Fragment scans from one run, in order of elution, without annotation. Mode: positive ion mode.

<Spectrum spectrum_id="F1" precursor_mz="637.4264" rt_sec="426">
<peak_list>
  <p mass="213.142" relInt="43"/>
  <p mass="226.948" relInt="62"/>
  <p mass="325.196" relInt="166"/>
  <p mass="337.104" relInt="202"/>
  <p mass="338.109" relInt="52"/>
  <p mass="633.451" relInt="49"/>
  <p mass="634.396" relInt="49"/>
  <p mass="634.449" relInt="229"/>
  <p mass="635.451" relInt="89"/>
  <p mass="637.431" relInt="999"/>
</peak_list>
</Spectrum>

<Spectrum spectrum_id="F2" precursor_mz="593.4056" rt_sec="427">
<peak_list>
  <p mass="393.358" relInt="77"/>
  <p mass="411.319" relInt="69"/>
  <p mass="411.363" relInt="659"/>
  <p mass="412.366" relInt="363"/>
  <p mass="589.414" relInt="72"/>
  <p mass="590.434" relInt="573"/>
  <p mass="591.328" relInt="63"/>
  <p mass="591.378" relInt="63"/>
  <p mass="591.429" relInt="219"/>
  <p mass="593.399" relInt="999"/>
</peak_list>
</Spectrum>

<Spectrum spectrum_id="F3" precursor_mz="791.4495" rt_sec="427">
<peak_list>
  <p mass="158.962" relInt="51"/>
  <p mass="240.290" relInt="49"/>
  <p mass="337.059" relInt="63"/>
  <p mass="337.102" relInt="999"/>
  <p mass="338.109" relInt="271"/>
  <p mass="592.858" relInt="49"/>
  <p mass="655.821" relInt="52"/>
  <p mass="678.029" relInt="52"/>
  <p mass="787.523" relInt="178"/>
  <p mass="788.521" relInt="108"/>
</peak_list>
</Spectrum>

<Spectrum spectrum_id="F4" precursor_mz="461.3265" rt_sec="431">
<peak_list>
  <p mass="128.956" relInt="61"/>
  <p mass="191.008" relInt="50"/>
  <p mass="334.177" relInt="68"/>
  <p mass="425.378" relInt="61"/>
  <p mass="458.313" relInt="53"/>
  <p mass="458.350" relInt="219"/>
  <p mass="458.807" relInt="118"/>
  <p mass="459.315" relInt="86"/>
  <p mass="459.374" relInt="121"/>
  <p mass="461.321" relInt="999"/>
</peak_list>
</Spectrum>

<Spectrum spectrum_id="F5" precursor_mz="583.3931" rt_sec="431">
<peak_list>
  <p mass="175.136" relInt="71"/>
  <p mass="215.147" relInt="65"/>
  <p mass="244.166" relInt="33"/>
  <p mass="279.212" relInt="37"/>
  <p mass="290.210" relInt="34"/>
  <p mass="564.387" relInt="41"/>
  <p mass="568.450" relInt="59"/>
  <p mass="581.296" relInt="53"/>
  <p mass="581.371" relInt="68"/>
  <p mass="583.395" relInt="999"/>
</peak_list>
</Spectrum>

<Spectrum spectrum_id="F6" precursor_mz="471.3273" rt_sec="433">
<peak_list>
  <p mass="127.070" relInt="71"/>
  <p mass="244.857" relInt="56"/>
  <p mass="251.048" relInt="134"/>
  <p mass="325.211" relInt="62"/>
  <p mass="397.360" relInt="77"/>
  <p mass="403.234" relInt="58"/>
  <p mass="469.286" relInt="75"/>
  <p mass="469.324" relInt="93"/>
  <p mass="469.368" relInt="67"/>
  <p mass="471.333" relInt="999"/>
</peak_list>
</Spectrum>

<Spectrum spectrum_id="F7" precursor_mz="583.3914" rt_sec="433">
<peak_list>
  <p mass="89.060" relInt="36"/>
  <p mass="117.097" relInt="21"/>
  <p mass="147.096" relInt="22"/>
  <p mass="175.145" relInt="21"/>
  <p mass="186.124" relInt="38"/>
  <p mass="215.143" relInt="33"/>
  <p mass="302.205" relInt="36"/>
  <p mass="581.289" relInt="31"/>
  <p mass="581.398" relInt="58"/>
  <p mass="583.395" relInt="999"/>
</peak_list>
</Spectrum>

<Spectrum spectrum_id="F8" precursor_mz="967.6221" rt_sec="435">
<peak_list>
  <p mass="121.064" relInt="67"/>
  <p mass="127.076" relInt="75"/>
  <p mass="257.152" relInt="71"/>
  <p mass="258.288" relInt="119"/>
  <p mass="362.922" relInt="71"/>
  <p mass="794.510" relInt="75"/>
  <p mass="922.615" relInt="73"/>
  <p mass="965.519" relInt="75"/>
  <p mass="965.632" relInt="93"/>
  <p mass="967.616" relInt="999"/>
</peak_list>
</Spectrum>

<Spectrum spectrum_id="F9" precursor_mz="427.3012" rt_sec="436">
<peak_list>
  <p mass="147.088" relInt="40"/>
  <p mass="158.963" relInt="49"/>
  <p mass="164.928" relInt="45"/>
  <p mass="177.053" relInt="36"/>
  <p mass="226.947" relInt="47"/>
  <p mass="311.292" relInt="37"/>
  <p mass="425.217" relInt="72"/>
  <p mass="425.289" relInt="237"/>
  <p mass="425.376" relInt="60"/>
  <p mass="427.303" relInt="999"/>
</peak_list>
</Spectrum>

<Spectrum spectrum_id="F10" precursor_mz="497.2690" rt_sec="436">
<peak_list>
  <p mass="95.087" relInt="59"/>
  <p mass="226.950" relInt="167"/>
  <p mass="260.055" relInt="69"/>
  <p mass="385.152" relInt="68"/>
  <p mass="441.202" relInt="162"/>
  <p mass="494.564" relInt="230"/>
  <p mass="495.303" relInt="304"/>
  <p mass="495.348" relInt="83"/>
  <p mass="495.565" relInt="68"/>
  <p mass="497.273" relInt="999"/>
</peak_list>
</Spectrum>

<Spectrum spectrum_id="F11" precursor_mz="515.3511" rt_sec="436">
<peak_list>
  <p mass="117.089" relInt="88"/>
  <p mass="122.040" relInt="91"/>
  <p mass="149.092" relInt="97"/>
  <p mass="243.150" relInt="97"/>
  <p mass="293.190" relInt="110"/>
  <p mass="430.918" relInt="104"/>
  <p mass="453.344" relInt="117"/>
  <p mass="455.062" relInt="110"/>
  <p mass="513.255" relInt="101"/>
  <p mass="513.354" relInt="999"/>
</peak_list>
</Spectrum>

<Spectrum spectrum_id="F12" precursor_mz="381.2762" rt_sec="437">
<peak_list>
  <p mass="120.984" relInt="60"/>
  <p mass="128.061" relInt="63"/>
  <p mass="128.954" relInt="89"/>
  <p mass="151.004" relInt="72"/>
  <p mass="158.969" relInt="46"/>
  <p mass="177.045" relInt="58"/>
  <p mass="203.125" relInt="63"/>
  <p mass="333.851" relInt="49"/>
  <p mass="363.304" relInt="63"/>
  <p mass="381.276" relInt="999"/>
</peak_list>
</Spectrum>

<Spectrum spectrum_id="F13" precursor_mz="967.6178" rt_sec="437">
<peak_list>
  <p mass="226.953" relInt="81"/>
  <p mass="387.209" relInt="50"/>
  <p mass="482.651" relInt="55"/>
  <p mass="589.347" relInt="46"/>
  <p mass="633.626" relInt="47"/>
  <p mass="921.609" relInt="198"/>
  <p mass="922.607" relInt="79"/>
  <p mass="963.680" relInt="99"/>
  <p mass="964.552" relInt="48"/>
  <p mass="967.618" relInt="999"/>
</peak_list>
</Spectrum>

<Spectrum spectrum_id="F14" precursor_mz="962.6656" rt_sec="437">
<peak_list>
  <p mass="85.102" relInt="304"/>
  <p mass="87.044" relInt="999"/>
  <p mass="213.100" relInt="314"/>
  <p mass="217.112" relInt="295"/>
  <p mass="324.935" relInt="323"/>
  <p mass="522.217" relInt="314"/>
  <p mass="921.605" relInt="457"/>
  <p mass="922.607" relInt="380"/>
  <p mass="958.524" relInt="419"/>
  <p mass="962.674" relInt="666"/>
</peak_list>
</Spectrum>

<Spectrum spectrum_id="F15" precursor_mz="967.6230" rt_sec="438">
<peak_list>
  <p mass="216.925" relInt="75"/>
  <p mass="312.686" relInt="47"/>
  <p mass="398.167" relInt="46"/>
  <p mass="578.858" relInt="46"/>
  <p mass="601.308" relInt="62"/>
  <p mass="691.447" relInt="46"/>
  <p mass="921.611" relInt="131"/>
  <p mass="963.695" relInt="49"/>
  <p mass="965.573" relInt="64"/>
  <p mass="967.612" relInt="999"/>
</peak_list>
</Spectrum>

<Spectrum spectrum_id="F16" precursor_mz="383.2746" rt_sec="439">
<peak_list>
  <p mass="93.070" relInt="81"/>
  <p mass="109.106" relInt="135"/>
  <p mass="148.118" relInt="102"/>
  <p mass="205.121" relInt="81"/>
  <p mass="212.154" relInt="75"/>
  <p mass="297.282" relInt="115"/>
  <p mass="379.050" relInt="112"/>
  <p mass="381.131" relInt="85"/>
  <p mass="381.278" relInt="203"/>
  <p mass="383.278" relInt="999"/>
</peak_list>
</Spectrum>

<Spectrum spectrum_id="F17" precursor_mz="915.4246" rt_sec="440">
<peak_list>
  <p mass="224.906" relInt="42"/>
  <p mass="259.032" relInt="52"/>
  <p mass="315.097" relInt="71"/>
  <p mass="337.099" relInt="49"/>
  <p mass="443.182" relInt="49"/>
  <p mass="601.312" relInt="999"/>
  <p mass="602.315" relInt="354"/>
  <p mass="603.316" relInt="81"/>
  <p mass="677.974" relInt="68"/>
  <p mass="789.991" relInt="113"/>
</peak_list>
</Spectrum>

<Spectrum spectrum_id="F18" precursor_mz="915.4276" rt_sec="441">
<peak_list>
  <p mass="315.096" relInt="89"/>
  <p mass="499.245" relInt="46"/>
  <p mass="545.246" relInt="94"/>
  <p mass="601.311" relInt="999"/>
  <p mass="602.311" relInt="346"/>
  <p mass="603.312" relInt="68"/>
  <p mass="677.980" relInt="48"/>
  <p mass="789.989" relInt="68"/>
  <p mass="911.639" relInt="50"/>
  <p mass="912.568" relInt="47"/>
</peak_list>
</Spectrum>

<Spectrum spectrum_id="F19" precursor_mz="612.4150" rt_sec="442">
<peak_list>
  <p mass="117.090" relInt="92"/>
  <p mass="158.966" relInt="78"/>
  <p mass="175.115" relInt="117"/>
  <p mass="209.056" relInt="150"/>
  <p mass="233.033" relInt="82"/>
  <p mass="608.869" relInt="203"/>
  <p mass="609.335" relInt="162"/>
  <p mass="609.419" relInt="158"/>
  <p mass="610.334" relInt="84"/>
  <p mass="612.420" relInt="999"/>
</peak_list>
</Spectrum>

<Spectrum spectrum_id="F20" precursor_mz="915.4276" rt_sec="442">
<peak_list>
  <p mass="246.922" relInt="87"/>
  <p mass="250.912" relInt="101"/>
  <p mass="315.100" relInt="100"/>
  <p mass="601.313" relInt="999"/>
  <p mass="602.310" relInt="388"/>
  <p mass="657.961" relInt="90"/>
  <p mass="677.976" relInt="263"/>
  <p mass="789.993" relInt="312"/>
  <p mass="911.632" relInt="190"/>
  <p mass="912.641" relInt="93"/>
</peak_list>
</Spectrum>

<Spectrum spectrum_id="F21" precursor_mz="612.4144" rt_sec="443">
<peak_list>
  <p mass="80.947" relInt="25"/>
  <p mass="206.054" relInt="29"/>
  <p mass="297.234" relInt="25"/>
  <p mass="303.715" relInt="31"/>
  <p mass="576.317" relInt="24"/>
  <p mass="595.325" relInt="33"/>
  <p mass="601.427" relInt="35"/>
  <p mass="609.362" relInt="72"/>
  <p mass="609.902" relInt="35"/>
  <p mass="612.415" relInt="999"/>
</peak_list>
</Spectrum>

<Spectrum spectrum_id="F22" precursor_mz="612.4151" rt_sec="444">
<peak_list>
  <p mass="90.977" relInt="32"/>
  <p mass="117.092" relInt="47"/>
  <p mass="215.144" relInt="45"/>
  <p mass="273.187" relInt="32"/>
  <p mass="337.102" relInt="32"/>
  <p mass="598.244" relInt="35"/>
  <p mass="609.400" relInt="65"/>
  <p mass="609.912" relInt="37"/>
  <p mass="610.435" relInt="60"/>
  <p mass="612.417" relInt="999"/>
</peak_list>
</Spectrum>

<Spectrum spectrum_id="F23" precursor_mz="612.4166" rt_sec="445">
<peak_list>
  <p mass="117.090" relInt="22"/>
  <p mass="186.123" relInt="46"/>
  <p mass="215.147" relInt="26"/>
  <p mass="371.240" relInt="20"/>
  <p mass="601.421" relInt="20"/>
  <p mass="609.372" relInt="24"/>
  <p mass="609.935" relInt="35"/>
  <p mass="610.409" relInt="19"/>
  <p mass="610.457" relInt="28"/>
  <p mass="612.415" relInt="999"/>
</peak_list>
</Spectrum>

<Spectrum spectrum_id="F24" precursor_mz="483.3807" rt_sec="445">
<peak_list>
  <p mass="111.076" relInt="47"/>
  <p mass="215.075" relInt="59"/>
  <p mass="219.222" relInt="43"/>
  <p mass="220.902" relInt="47"/>
  <p mass="261.154" relInt="69"/>
  <p mass="365.162" relInt="74"/>
  <p mass="451.355" relInt="106"/>
  <p mass="481.293" relInt="106"/>
  <p mass="481.364" relInt="429"/>
  <p mass="483.381" relInt="999"/>
</peak_list>
</Spectrum>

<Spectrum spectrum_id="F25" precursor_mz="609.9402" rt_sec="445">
<peak_list>
  <p mass="115.073" relInt="463"/>
  <p mass="117.093" relInt="494"/>
  <p mass="175.133" relInt="505"/>
  <p mass="186.122" relInt="484"/>
  <p mass="200.947" relInt="379"/>
  <p mass="215.131" relInt="515"/>
  <p mass="337.117" relInt="484"/>
  <p mass="360.253" relInt="379"/>
  <p mass="607.393" relInt="421"/>
  <p mass="608.371" relInt="999"/>
</peak_list>
</Spectrum>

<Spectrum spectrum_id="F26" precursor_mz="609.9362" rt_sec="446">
<peak_list>
  <p mass="117.090" relInt="375"/>
  <p mass="302.213" relInt="335"/>
  <p mass="311.217" relInt="306"/>
  <p mass="365.131" relInt="243"/>
  <p mass="448.298" relInt="248"/>
  <p mass="505.347" relInt="214"/>
  <p mass="601.445" relInt="225"/>
  <p mass="601.879" relInt="219"/>
  <p mass="607.386" relInt="289"/>
  <p mass="608.372" relInt="999"/>
</peak_list>
</Spectrum>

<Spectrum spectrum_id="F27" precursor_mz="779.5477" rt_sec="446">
<peak_list>
  <p mass="188.107" relInt="58"/>
  <p mass="190.972" relInt="56"/>
  <p mass="226.949" relInt="109"/>
  <p mass="337.108" relInt="98"/>
  <p mass="353.287" relInt="56"/>
  <p mass="365.127" relInt="58"/>
  <p mass="435.249" relInt="56"/>
  <p mass="775.525" relInt="58"/>
  <p mass="777.500" relInt="95"/>
  <p mass="779.549" relInt="999"/>
</peak_list>
</Spectrum>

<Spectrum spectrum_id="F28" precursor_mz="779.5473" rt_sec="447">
<peak_list>
  <p mass="85.093" relInt="78"/>
  <p mass="184.073" relInt="121"/>
  <p mass="243.121" relInt="76"/>
  <p mass="310.938" relInt="74"/>
  <p mass="322.885" relInt="88"/>
  <p mass="337.097" relInt="90"/>
  <p mass="522.306" relInt="74"/>
  <p mass="580.802" relInt="76"/>
  <p mass="776.479" relInt="197"/>
  <p mass="779.550" relInt="999"/>
</peak_list>
</Spectrum>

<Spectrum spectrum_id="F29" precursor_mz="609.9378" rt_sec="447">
<peak_list>
  <p mass="158.968" relInt="434"/>
  <p mass="175.132" relInt="543"/>
  <p mass="186.117" relInt="532"/>
  <p mass="200.954" relInt="467"/>
  <p mass="302.208" relInt="423"/>
  <p mass="345.249" relInt="478"/>
  <p mass="358.279" relInt="478"/>
  <p mass="601.409" relInt="619"/>
  <p mass="608.366" relInt="999"/>
  <p mass="609.932" relInt="467"/>
</peak_list>
</Spectrum>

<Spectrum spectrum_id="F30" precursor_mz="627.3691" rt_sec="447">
<peak_list>
  <p mass="90.950" relInt="100"/>
  <p mass="211.104" relInt="127"/>
  <p mass="247.248" relInt="103"/>
  <p mass="253.077" relInt="172"/>
  <p mass="397.269" relInt="448"/>
  <p mass="398.271" relInt="224"/>
  <p mass="507.298" relInt="127"/>
  <p mass="619.375" relInt="121"/>
  <p mass="625.337" relInt="103"/>
  <p mass="627.363" relInt="999"/>
</peak_list>
</Spectrum>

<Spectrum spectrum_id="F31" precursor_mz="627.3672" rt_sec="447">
<peak_list>
  <p mass="90.976" relInt="148"/>
  <p mass="216.927" relInt="120"/>
  <p mass="227.237" relInt="88"/>
  <p mass="325.207" relInt="129"/>
  <p mass="352.895" relInt="129"/>
  <p mass="397.267" relInt="249"/>
  <p mass="508.902" relInt="96"/>
  <p mass="619.396" relInt="198"/>
  <p mass="624.471" relInt="96"/>
  <p mass="627.365" relInt="999"/>
</peak_list>
</Spectrum>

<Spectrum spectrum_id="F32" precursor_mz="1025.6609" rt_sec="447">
<peak_list>
  <p mass="179.026" relInt="50"/>
  <p mass="218.920" relInt="41"/>
  <p mass="371.231" relInt="41"/>
  <p mass="773.369" relInt="44"/>
  <p mass="843.483" relInt="44"/>
  <p mass="858.423" relInt="57"/>
  <p mass="979.666" relInt="90"/>
  <p mass="995.567" relInt="42"/>
  <p mass="1021.696" relInt="58"/>
  <p mass="1025.659" relInt="999"/>
</peak_list>
</Spectrum>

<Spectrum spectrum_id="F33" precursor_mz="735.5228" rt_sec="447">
<peak_list>
  <p mass="126.004" relInt="78"/>
  <p mass="167.104" relInt="78"/>
  <p mass="424.906" relInt="80"/>
  <p mass="656.092" relInt="80"/>
  <p mass="729.461" relInt="80"/>
  <p mass="731.452" relInt="82"/>
  <p mass="731.939" relInt="113"/>
  <p mass="732.567" relInt="92"/>
  <p mass="733.467" relInt="155"/>
  <p mass="735.520" relInt="999"/>
</peak_list>
</Spectrum>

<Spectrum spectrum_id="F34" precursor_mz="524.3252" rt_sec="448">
<peak_list>
  <p mass="87.042" relInt="65"/>
  <p mass="224.146" relInt="65"/>
  <p mass="233.177" relInt="58"/>
  <p mass="241.088" relInt="62"/>
  <p mass="487.287" relInt="71"/>
  <p mass="501.831" relInt="80"/>
  <p mass="507.341" relInt="80"/>
  <p mass="521.848" relInt="71"/>
  <p mass="522.605" relInt="221"/>
  <p mass="524.325" relInt="999"/>
</peak_list>
</Spectrum>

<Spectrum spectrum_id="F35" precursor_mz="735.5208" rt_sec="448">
<peak_list>
  <p mass="158.967" relInt="128"/>
  <p mass="226.951" relInt="135"/>
  <p mass="236.905" relInt="122"/>
  <p mass="293.029" relInt="109"/>
  <p mass="339.032" relInt="112"/>
  <p mass="365.137" relInt="138"/>
  <p mass="577.399" relInt="99"/>
  <p mass="630.354" relInt="115"/>
  <p mass="733.479" relInt="183"/>
  <p mass="735.522" relInt="999"/>
</peak_list>
</Spectrum>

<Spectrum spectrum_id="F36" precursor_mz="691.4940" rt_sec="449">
<peak_list>
  <p mass="339.219" relInt="44"/>
  <p mass="420.887" relInt="74"/>
  <p mass="571.375" relInt="44"/>
  <p mass="624.279" relInt="49"/>
  <p mass="687.414" relInt="47"/>
  <p mass="688.469" relInt="93"/>
  <p mass="688.538" relInt="54"/>
  <p mass="689.362" relInt="106"/>
  <p mass="689.452" relInt="57"/>
  <p mass="691.500" relInt="999"/>
</peak_list>
</Spectrum>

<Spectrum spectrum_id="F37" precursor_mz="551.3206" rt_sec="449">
<peak_list>
  <p mass="337.116" relInt="43"/>
  <p mass="365.112" relInt="30"/>
  <p mass="451.265" relInt="37"/>
  <p mass="477.245" relInt="44"/>
  <p mass="477.300" relInt="32"/>
  <p mass="493.236" relInt="65"/>
  <p mass="549.301" relInt="232"/>
  <p mass="549.366" relInt="61"/>
  <p mass="549.418" relInt="73"/>
  <p mass="551.322" relInt="999"/>
</peak_list>
</Spectrum>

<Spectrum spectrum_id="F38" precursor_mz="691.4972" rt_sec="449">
<peak_list>
  <p mass="242.162" relInt="58"/>
  <p mass="337.102" relInt="114"/>
  <p mass="349.092" relInt="58"/>
  <p mass="393.250" relInt="60"/>
  <p mass="685.939" relInt="65"/>
  <p mass="688.445" relInt="74"/>
  <p mass="688.481" relInt="119"/>
  <p mass="689.368" relInt="74"/>
  <p mass="689.458" relInt="160"/>
  <p mass="691.501" relInt="999"/>
</peak_list>
</Spectrum>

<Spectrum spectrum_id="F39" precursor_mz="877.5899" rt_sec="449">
<peak_list>
  <p mass="117.090" relInt="40"/>
  <p mass="158.968" relInt="50"/>
  <p mass="160.915" relInt="41"/>
  <p mass="169.100" relInt="39"/>
  <p mass="226.956" relInt="114"/>
  <p mass="337.098" relInt="45"/>
  <p mass="495.356" relInt="39"/>
  <p mass="678.284" relInt="62"/>
  <p mass="875.578" relInt="62"/>
  <p mass="877.583" relInt="999"/>
</peak_list>
</Spectrum>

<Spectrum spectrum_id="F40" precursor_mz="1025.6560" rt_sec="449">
<peak_list>
  <p mass="191.139" relInt="50"/>
  <p mass="239.091" relInt="49"/>
  <p mass="308.960" relInt="55"/>
  <p mass="521.335" relInt="53"/>
  <p mass="551.319" relInt="104"/>
  <p mass="749.462" relInt="53"/>
  <p mass="980.218" relInt="50"/>
  <p mass="1021.708" relInt="62"/>
  <p mass="1023.677" relInt="68"/>
  <p mass="1025.658" relInt="999"/>
</peak_list>
</Spectrum>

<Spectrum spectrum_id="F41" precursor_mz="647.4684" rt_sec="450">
<peak_list>
  <p mass="166.976" relInt="56"/>
  <p mass="226.947" relInt="57"/>
  <p mass="259.133" relInt="47"/>
  <p mass="333.192" relInt="57"/>
  <p mass="337.103" relInt="922"/>
  <p mass="338.111" relInt="113"/>
  <p mass="496.311" relInt="52"/>
  <p mass="612.911" relInt="77"/>
  <p mass="641.396" relInt="73"/>
  <p mass="647.472" relInt="999"/>
</peak_list>
</Spectrum>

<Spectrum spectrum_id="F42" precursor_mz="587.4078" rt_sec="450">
<peak_list>
  <p mass="157.093" relInt="96"/>
  <p mass="335.214" relInt="90"/>
  <p mass="337.121" relInt="111"/>
  <p mass="338.159" relInt="142"/>
  <p mass="358.010" relInt="87"/>
  <p mass="443.251" relInt="87"/>
  <p mass="553.311" relInt="93"/>
  <p mass="575.371" relInt="102"/>
  <p mass="584.368" relInt="108"/>
  <p mass="587.410" relInt="999"/>
</peak_list>
</Spectrum>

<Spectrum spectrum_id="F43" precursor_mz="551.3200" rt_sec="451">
<peak_list>
  <p mass="166.089" relInt="20"/>
  <p mass="421.173" relInt="24"/>
  <p mass="449.253" relInt="27"/>
  <p mass="478.249" relInt="25"/>
  <p mass="495.244" relInt="23"/>
  <p mass="518.291" relInt="23"/>
  <p mass="549.291" relInt="88"/>
  <p mass="549.357" relInt="63"/>
  <p mass="549.425" relInt="23"/>
  <p mass="551.322" relInt="999"/>
</peak_list>
</Spectrum>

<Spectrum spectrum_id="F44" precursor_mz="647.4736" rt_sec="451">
<peak_list>
  <p mass="117.094" relInt="71"/>
  <p mass="133.087" relInt="57"/>
  <p mass="226.952" relInt="59"/>
  <p mass="337.107" relInt="999"/>
  <p mass="338.108" relInt="186"/>
  <p mass="467.314" relInt="64"/>
  <p mass="581.331" relInt="55"/>
  <p mass="644.447" relInt="70"/>
  <p mass="645.433" relInt="67"/>
  <p mass="647.469" relInt="569"/>
</peak_list>
</Spectrum>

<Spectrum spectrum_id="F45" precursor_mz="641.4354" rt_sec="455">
<peak_list>
  <p mass="175.135" relInt="41"/>
  <p mass="204.915" relInt="35"/>
  <p mass="325.167" relInt="49"/>
  <p mass="325.206" relInt="35"/>
  <p mass="326.197" relInt="46"/>
  <p mass="337.103" relInt="46"/>
  <p mass="630.946" relInt="44"/>
  <p mass="638.432" relInt="43"/>
  <p mass="639.458" relInt="119"/>
  <p mass="641.439" relInt="999"/>
</peak_list>
</Spectrum>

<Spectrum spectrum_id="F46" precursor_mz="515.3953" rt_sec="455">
<peak_list>
  <p mass="199.000" relInt="38"/>
  <p mass="216.926" relInt="39"/>
  <p mass="226.958" relInt="68"/>
  <p mass="294.252" relInt="38"/>
  <p mass="316.286" relInt="37"/>
  <p mass="343.215" relInt="35"/>
  <p mass="512.365" relInt="42"/>
  <p mass="513.306" relInt="44"/>
  <p mass="513.354" relInt="295"/>
  <p mass="515.391" relInt="999"/>
</peak_list>
</Spectrum>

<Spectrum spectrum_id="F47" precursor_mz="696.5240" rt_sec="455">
<peak_list>
  <p mass="89.060" relInt="298"/>
  <p mass="226.952" relInt="688"/>
  <p mass="309.281" relInt="999"/>
  <p mass="310.286" relInt="490"/>
  <p mass="311.293" relInt="225"/>
  <p mass="519.284" relInt="271"/>
  <p mass="663.376" relInt="370"/>
  <p mass="665.436" relInt="258"/>
  <p mass="689.391" relInt="298"/>
  <p mass="696.532" relInt="741"/>
</peak_list>
</Spectrum>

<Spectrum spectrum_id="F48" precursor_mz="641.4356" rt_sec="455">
<peak_list>
  <p mass="86.097" relInt="18"/>
  <p mass="117.090" relInt="18"/>
  <p mass="233.176" relInt="28"/>
  <p mass="283.267" relInt="22"/>
  <p mass="325.203" relInt="25"/>
  <p mass="337.103" relInt="33"/>
  <p mass="638.959" relInt="17"/>
  <p mass="639.407" relInt="27"/>
  <p mass="639.474" relInt="36"/>
  <p mass="641.436" relInt="999"/>
</peak_list>
</Spectrum>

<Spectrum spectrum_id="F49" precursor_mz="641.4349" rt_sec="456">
<peak_list>
  <p mass="81.034" relInt="24"/>
  <p mass="173.115" relInt="27"/>
  <p mass="186.125" relInt="24"/>
  <p mass="325.202" relInt="26"/>
  <p mass="337.103" relInt="39"/>
  <p mass="630.444" relInt="21"/>
  <p mass="630.954" relInt="22"/>
  <p mass="638.965" relInt="30"/>
  <p mass="639.444" relInt="22"/>
  <p mass="641.437" relInt="999"/>
</peak_list>
</Spectrum>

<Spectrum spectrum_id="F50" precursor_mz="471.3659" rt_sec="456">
<peak_list>
  <p mass="128.952" relInt="59"/>
  <p mass="165.045" relInt="52"/>
  <p mass="174.133" relInt="50"/>
  <p mass="181.122" relInt="59"/>
  <p mass="290.950" relInt="66"/>
  <p mass="293.148" relInt="61"/>
  <p mass="363.300" relInt="59"/>
  <p mass="469.289" relInt="72"/>
  <p mass="469.327" relInt="156"/>
  <p mass="471.365" relInt="999"/>
</peak_list>
</Spectrum>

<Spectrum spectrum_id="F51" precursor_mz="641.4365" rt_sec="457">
<peak_list>
  <p mass="175.136" relInt="13"/>
  <p mass="215.143" relInt="13"/>
  <p mass="233.182" relInt="11"/>
  <p mass="332.222" relInt="14"/>
  <p mass="337.104" relInt="31"/>
  <p mass="631.445" relInt="12"/>
  <p mass="638.963" relInt="32"/>
  <p mass="639.447" relInt="25"/>
  <p mass="639.907" relInt="13"/>
  <p mass="641.437" relInt="999"/>
</peak_list>
</Spectrum>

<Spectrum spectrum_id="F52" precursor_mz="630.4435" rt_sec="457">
<peak_list>
  <p mass="81.031" relInt="516"/>
  <p mass="117.091" relInt="999"/>
  <p mass="186.123" relInt="569"/>
  <p mass="233.174" relInt="370"/>
  <p mass="244.165" relInt="377"/>
  <p mass="515.373" relInt="331"/>
  <p mass="516.359" relInt="377"/>
  <p mass="597.349" relInt="404"/>
  <p mass="598.351" relInt="357"/>
  <p mass="627.440" relInt="410"/>
</peak_list>
</Spectrum>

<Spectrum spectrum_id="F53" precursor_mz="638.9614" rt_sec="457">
<peak_list>
  <p mass="117.091" relInt="613"/>
  <p mass="157.104" relInt="339"/>
  <p mass="175.131" relInt="575"/>
  <p mass="186.116" relInt="452"/>
  <p mass="226.953" relInt="424"/>
  <p mass="325.201" relInt="631"/>
  <p mass="326.213" relInt="424"/>
  <p mass="337.104" relInt="999"/>
  <p mass="389.251" relInt="679"/>
  <p mass="637.445" relInt="452"/>
</peak_list>
</Spectrum>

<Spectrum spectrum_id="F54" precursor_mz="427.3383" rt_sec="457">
<peak_list>
  <p mass="99.121" relInt="88"/>
  <p mass="145.109" relInt="106"/>
  <p mass="158.973" relInt="140"/>
  <p mass="175.154" relInt="97"/>
  <p mass="226.946" relInt="163"/>
  <p mass="284.098" relInt="71"/>
  <p mass="299.281" relInt="80"/>
  <p mass="419.971" relInt="71"/>
  <p mass="425.115" relInt="74"/>
  <p mass="427.339" relInt="999"/>
</peak_list>
</Spectrum>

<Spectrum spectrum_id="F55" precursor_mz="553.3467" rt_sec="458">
<peak_list>
  <p mass="81.030" relInt="79"/>
  <p mass="87.045" relInt="71"/>
  <p mass="323.197" relInt="69"/>
  <p mass="437.247" relInt="69"/>
  <p mass="483.384" relInt="64"/>
  <p mass="550.627" relInt="293"/>
  <p mass="551.317" relInt="178"/>
  <p mass="551.368" relInt="209"/>
  <p mass="551.629" relInt="99"/>
  <p mass="553.345" relInt="999"/>
</peak_list>
</Spectrum>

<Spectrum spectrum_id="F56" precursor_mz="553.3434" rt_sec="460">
<peak_list>
  <p mass="87.040" relInt="56"/>
  <p mass="415.231" relInt="47"/>
  <p mass="430.263" relInt="44"/>
  <p mass="483.385" relInt="72"/>
  <p mass="530.335" relInt="55"/>
  <p mass="550.328" relInt="58"/>
  <p mass="550.625" relInt="69"/>
  <p mass="551.324" relInt="121"/>
  <p mass="551.378" relInt="45"/>
  <p mass="553.347" relInt="999"/>
</peak_list>
</Spectrum>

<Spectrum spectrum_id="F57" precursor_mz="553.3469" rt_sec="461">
<peak_list>
  <p mass="89.062" relInt="110"/>
  <p mass="177.023" relInt="71"/>
  <p mass="295.272" relInt="65"/>
  <p mass="483.331" relInt="67"/>
  <p mass="483.375" relInt="65"/>
  <p mass="484.381" relInt="71"/>
  <p mass="550.623" relInt="420"/>
  <p mass="551.326" relInt="357"/>
  <p mass="551.644" relInt="150"/>
  <p mass="553.342" relInt="999"/>
</peak_list>
</Spectrum>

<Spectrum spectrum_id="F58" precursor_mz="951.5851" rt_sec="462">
<peak_list>
  <p mass="430.805" relInt="58"/>
  <p mass="533.359" relInt="58"/>
  <p mass="574.685" relInt="60"/>
  <p mass="631.362" relInt="58"/>
  <p mass="643.238" relInt="60"/>
  <p mass="795.544" relInt="61"/>
  <p mass="938.886" relInt="77"/>
  <p mass="947.643" relInt="68"/>
  <p mass="949.655" relInt="105"/>
  <p mass="951.575" relInt="999"/>
</peak_list>
</Spectrum>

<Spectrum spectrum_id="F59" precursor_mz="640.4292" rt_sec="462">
<peak_list>
  <p mass="115.078" relInt="135"/>
  <p mass="117.092" relInt="267"/>
  <p mass="164.926" relInt="138"/>
  <p mass="215.144" relInt="132"/>
  <p mass="325.190" relInt="256"/>
  <p mass="337.110" relInt="188"/>
  <p mass="338.103" relInt="203"/>
  <p mass="637.397" relInt="141"/>
  <p mass="638.612" relInt="147"/>
  <p mass="640.428" relInt="999"/>
</peak_list>
</Spectrum>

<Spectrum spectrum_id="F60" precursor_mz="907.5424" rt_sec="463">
<peak_list>
  <p mass="95.087" relInt="91"/>
  <p mass="158.962" relInt="96"/>
  <p mass="226.955" relInt="182"/>
  <p mass="472.877" relInt="53"/>
  <p mass="483.387" relInt="56"/>
  <p mass="566.924" relInt="54"/>
  <p mass="577.387" relInt="60"/>
  <p mass="772.799" relInt="60"/>
  <p mass="903.572" relInt="75"/>
  <p mass="907.551" relInt="999"/>
</peak_list>
</Spectrum>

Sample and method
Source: Homo sapiens
Mass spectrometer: maXis
Study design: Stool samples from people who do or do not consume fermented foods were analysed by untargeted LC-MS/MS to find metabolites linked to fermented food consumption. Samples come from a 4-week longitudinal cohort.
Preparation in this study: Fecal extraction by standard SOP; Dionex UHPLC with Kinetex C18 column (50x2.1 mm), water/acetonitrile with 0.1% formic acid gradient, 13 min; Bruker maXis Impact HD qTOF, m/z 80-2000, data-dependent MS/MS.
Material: feces
Data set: Danone fermentation study
Keywords: fecal, fermentation, fermented foods
